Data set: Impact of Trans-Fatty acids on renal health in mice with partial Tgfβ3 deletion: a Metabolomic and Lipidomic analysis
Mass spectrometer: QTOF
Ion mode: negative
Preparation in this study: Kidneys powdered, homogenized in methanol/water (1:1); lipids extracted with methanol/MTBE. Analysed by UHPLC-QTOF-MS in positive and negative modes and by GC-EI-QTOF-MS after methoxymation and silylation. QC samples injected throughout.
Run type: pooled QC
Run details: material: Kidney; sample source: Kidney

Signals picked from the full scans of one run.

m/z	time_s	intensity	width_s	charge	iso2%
324.884	1619	1.0e3	22	-	-
182.898	1619	9.8e2	27	-	-
160.982	1620	2.2e3	5	-	-
180.900	1620	1.7e3	66	-	-
1024.939	1621	1.2e3	91	-	-
199.899	1621	9.2e2	41	-	-
99.945	1622	1.2e3	8	-	-
374.985	1623	9.9e2	29	-	-
789.947	1623	9.0e2	128	-	-
324.888	1626	9.3e2	5	-	-
180.914	1627	1.3e3	36	-	-
173.871	1627	1.1e3	38	-	-
272.960	1627	9.3e2	59	-	-
137.900	1628	1.2e3	290	-	-
104.958	1630	1.1e3	74	-	-
299.934	1630	1.0e3	12	-	-
220.980	1632	1.6e3	56	-	-
119.946	1632	9.9e2	55	-	-
134.960	1632	9.6e2	16	-	-
160.989	1633	2.4e3	75	-	-
222.950	1633	9.3e2	37	-	-
422.971	1634	9.6e2	86	-	-
170.871	1635	9.6e2	25	-	-
188.944	1637	1.1e3	7	-	-
94.918	1637	9.0e2	10	-	-
144.959	1639	1.1e3	45	-	-
118.980	1639	1.1e3	32	-	-
788.944	1640	3.5e3	545	-	-
365.889	1640	9.7e2	127	-	-
640.966	1640	9.2e2	55	-	-
131.996	1643	9.8e2	7	-	-
385.981	1643	8.9e2	12	-	-
254.929	1644	1.3e3	44	-	-
462.969	1644	1.1e3	7	-	-
160.977	1645	2.4e3	75	-	-
129.867	1645	1.2e3	203	-	-
388.873	1647	9.4e2	35	-	-
592.836	1648	1.1e3	108	-	-
191.947	1649	2.9e3	570	-	-
139.892	1649	1.1e3	80	-	-
442.892	1649	9.8e2	15	-	-
92.922	1650	2.8e3	489	-	-
166.924	1650	1.6e3	202	-	-
706.961	1652	1.1e3	189	-	-
188.947	1653	1.2e3	111	-	-
388.873	1653	9.1e2	37	-	-
147.962	1654	1.0e3	85	-	-
488.972	1654	9.1e2	15	-	-
146.961	1655	2.3e3	128	-	-
225.898	1655	9.5e2	66	-	-
492.899	1655	9.0e2	16	-	-
688.951	1658	2.8e3	486	-	-
180.906	1661	1.5e3	11	-	-
385.980	1661	1.1e3	35	-	-
393.894	1661	9.7e2	146	-	-
738.947	1663	3.2e3	485	-	-
254.933	1666	1.7e3	41	-	-
180.900	1667	1.8e3	15	-	-
180.915	1667	1.4e3	14	-	-
269.131	1667	9.0e2	51	-	-
176.909	1668	1.1e3	210	-	-
257.919	1668	1.0e3	7	-	-
293.987	1670	9.5e2	148	-	-
1052.941	1670	8.9e2	89	-	-
178.951	1672	1.2e3	29	-	-
213.915	1673	1.0e3	45	-	-
220.980	1674	1.5e3	108	-	-
576.973	1674	1.1e3	90	-	-
430.929	1674	9.9e2	22	-	-
94.995	1674	9.1e2	33	-	-
308.909	1674	8.9e2	78	-	-
257.919	1676	9.7e2	12	-	-
203.942	1677	1.0e3	18	-	-
638.955	1679	2.2e3	474	-	-
374.955	1679	9.9e2	49	-	-
213.015	1679	9.3e2	21	-	-
356.924	1679	9.1e2	76	-	-
322.896	1682	9.0e2	6	-	-
952.948	1683	1.0e3	191	-	-
206.942	1684	1.0e3	165	-	-
272.959	1685	9.3e2	70	-	-
447.973	1686	9.0e2	82	-	-
217.952	1688	9.7e2	78	-	-
225.897	1690	9.2e2	68	-	-
143.937	1691	1.1e3	12	-	-
488.829	1692	9.5e2	25	-	-
1047.937	1693	1.1e3	633	-	-
411.880	1693	8.9e2	17	-	-
197.963	1694	9.7e2	23	-	-
238.933	1694	9.0e2	31	-	-
119.946	1695	8.9e2	42	-	-
180.913	1696	1.3e3	6	-	-
889.939	1697	1.1e3	355	-	-
162.839	1698	1.6e3	408	-	-
355.028	1698	9.3e2	38	-	-
254.933	1699	1.3e3	37	-	-
810.951	1700	9.9e2	8	-	-
222.949	1700	9.4e2	7	-	-
374.955	1700	8.9e2	12	-	-
176.952	1703	2.0e3	273	-	-
